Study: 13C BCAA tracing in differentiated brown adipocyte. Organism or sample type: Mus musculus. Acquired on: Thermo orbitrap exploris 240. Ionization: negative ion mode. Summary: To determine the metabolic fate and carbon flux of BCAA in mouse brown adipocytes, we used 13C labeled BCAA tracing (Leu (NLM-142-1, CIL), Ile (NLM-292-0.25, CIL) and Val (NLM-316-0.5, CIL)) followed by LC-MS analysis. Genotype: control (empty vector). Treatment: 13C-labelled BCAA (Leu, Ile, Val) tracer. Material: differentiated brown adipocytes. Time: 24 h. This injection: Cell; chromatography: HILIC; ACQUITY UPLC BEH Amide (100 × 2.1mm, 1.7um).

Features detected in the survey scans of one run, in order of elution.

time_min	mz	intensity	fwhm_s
9.84	314.9308	2.7e5	76
9.84	315.9280	1.8e5	68
9.84	237.9503	1.6e5	81
9.85	112.9856	7.4e5	95
9.85	123.9021	8.7e4	71
9.86	299.0064	1.6e5	67
9.86	293.1760	1.5e5	90
9.86	234.9215	1.2e5	71
9.86	234.9759	9.5e4	76
9.88	292.9460	1.7e5	73
9.88	114.9363	1.0e5	53
9.89	193.0264	9.5e4	8
9.89	171.1027	7.5e4	122
9.91	310.9022	5.2e5	60
9.91	196.9943	5.1e5	29
9.91	166.9837	4.0e5	20
9.91	126.9051	1.7e5	87
9.91	311.9018	1.1e5	62
9.92	292.8916	2.0e5	63
9.92	336.9644	9.6e4	57
9.92	370.8683	9.5e4	61
9.93	119.0350	4.4e5	26
9.93	252.8842	2.2e5	61
9.93	256.9613	8.5e4	95
9.93	332.8596	7.5e4	63
9.95	286.9121	5.3e5	60
9.95	235.1816	2.9e5	10
9.95	288.9091	2.3e5	58
9.95	179.0381	2.2e5	5
9.95	254.8820	2.1e5	58
9.96	210.9316	1.0e6	13
9.96	193.0264	1.6e5	9
9.96	287.9117	9.2e4	48
9.99	209.9342	2.6e5	11
9.99	254.9612	2.3e5	67
10.00	135.9451	3.6e5	11
10.00	474.8425	2.0e5	15
10.00	394.9741	1.6e5	17
10.00	252.9243	1.4e5	15
10.00	174.9469	1.3e5	18
